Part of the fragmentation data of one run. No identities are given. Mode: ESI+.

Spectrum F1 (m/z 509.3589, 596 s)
dominant (50-100%): 509.360
major (15-50%): 397.237,257.265,365.213,507.408,405.237,189.008,181.081,443.333,469.372,398.250,323.210,392.246,298.925,256.263,228.232,372.225,375.340,284.267,286.108,347.296,397.300,470.493,507.338,208.139,469.311,471.333,175.069,289.208,371.205,507.224
minor (4-15%): 251.126,356.204,375.217,375.290,469.342

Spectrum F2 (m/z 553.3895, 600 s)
dominant (50-100%): 313.178,311.294
major (15-50%): 312.301,314.180,553.386,283.263,551.363,308.100,302.135,226.947,158.962,313.215,223.156
minor (4-15%): 111.117,263.217,216.916,367.883,266.087,551.631,270.274,311.359,105.069,304.182,312.891,218.077,268.307,435.328,179.103,380.211,265.153,100.891,167.029,300.302,485.350,519.327,550.518

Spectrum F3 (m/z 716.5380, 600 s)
dominant (50-100%): 184.074,226.951,655.471,648.559,322.206
major (15-50%): 279.166,647.551,649.548,335.211,713.552,656.463,714.533,428.380,158.965,354.202,521.495,597.303,166.101,309.985,319.153,363.292,207.156,242.925,298.100,508.542,559.453,714.568,171.092,713.446,164.083,194.128,310.903,613.502,211.106,276.236,324.190

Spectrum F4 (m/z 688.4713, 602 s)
dominant (50-100%): 688.475
major (15-50%): 685.427,686.446,184.072,157.097,133.102,311.338,91.055,119.086,315.189,226.951,312.293,598.519,685.476,348.918
minor (4-15%): 237.222,71.922,188.142,256.118,265.250,352.102,627.518,139.153,249.078,307.148,120.088,145.105,229.044,312.332,456.826,576.344,311.261,459.415,587.501,115.085,230.171

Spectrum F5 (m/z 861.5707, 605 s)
dominant (50-100%): 861.573,790.581,226.949
major (15-50%): 816.091,68.886,301.134,791.567,590.068,253.084,797.527,590.552,330.249,729.548,362.944,430.920,732.495,796.539,802.562,147.015,723.560,792.474,177.083,196.075,707.588,171.144,313.029,583.439,257.268,417.285,587.212,650.449,800.648,153.136,637.462,652.561,757.236

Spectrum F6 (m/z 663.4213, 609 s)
dominant (50-100%): 663.422
major (15-50%): 226.951,660.583,251.085,145.105,661.473,158.962,598.510,617.663,146.987,420.889,383.207,605.489,153.129,282.286,488.853,601.465,625.746,252.897,405.241,650.642,425.282,603.455,646.473,211.201,253.876,255.991,347.259,515.351,661.336,296.188,538.516,551.321,581.529,645.518,216.922

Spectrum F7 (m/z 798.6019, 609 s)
dominant (50-100%): 743.487,798.611,184.071
major (15-50%): 619.511,543.339,226.950,796.664,730.512,413.328,386.159,741.505,731.500,742.447,185.078,270.983,327.278,795.549,158.900,573.432,743.578,770.479,173.079,430.922,362.921,184.031,541.858,648.446,654.519,294.943,608.615,620.498,649.448,795.608,122.100,335.945,497.258

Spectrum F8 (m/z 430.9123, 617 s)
dominant (50-100%): 158.963
major (15-50%): 226.949,90.973,101.877
minor (4-15%): 226.867,227.962,429.317,118.014,241.129,249.188,73.904,165.097,429.205,228.064,363.210,429.265,234.123,371.252,257.189

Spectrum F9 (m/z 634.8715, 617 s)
dominant (50-100%): 226.951
major (15-50%): 158.965
minor (4-15%): 179.071,311.297,189.073,227.945,219.779,569.353,197.077,207.065,226.870,477.287,631.499,230.930,430.223,201.228,307.306,567.452,371.236,205.078,197.110,270.984,458.849,594.789,633.347,165.097,225.078,243.178,264.122,408.306,142.935,223.094,278.181,459.413,498.319,93.862

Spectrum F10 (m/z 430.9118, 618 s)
dominant (50-100%): 158.964,226.950
major (15-50%): 429.336,159.976,347.304,315.197,184.897,428.336,212.994,90.979,197.116,313.328,375.217
minor (4-15%): 359.199,91.989,123.041,311.297,312.301,391.282,429.259,278.118,134.088,159.096,159.048,313.797,321.158

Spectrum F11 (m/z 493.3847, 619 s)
dominant (50-100%): 493.386,381.263
major (15-50%): 382.260,269.135
minor (4-15%): 270.137,223.125,112.900,276.171,381.865,111.004,164.140,380.902,187.888,383.835,240.924,260.222,377.280,383.153,164.114,327.238,383.270,129.040,245.953,461.212,491.290,423.263,491.328,191.067,262.898,380.087,283.725,271.140,384.283
trace (0-4%): 295.168,490.425,155.141

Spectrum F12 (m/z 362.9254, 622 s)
dominant (50-100%): 158.966
major (15-50%): 307.141,187.226,226.955,162.090,123.082,218.145,237.066,266.194,90.973,361.267,193.073,345.189,190.007

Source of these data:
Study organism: Bryozoan and Tunicates
Acquired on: maXis
Preparation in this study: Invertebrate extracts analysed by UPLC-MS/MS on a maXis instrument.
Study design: Extracts of bryozoan and tunicate invertebrates from a reef were profiled by UPLC-MS/MS for molecular networking.
Method: UPLC-MS/MS, maXis
Material: invertebrate extract (bryozoan or tunicate)
Study: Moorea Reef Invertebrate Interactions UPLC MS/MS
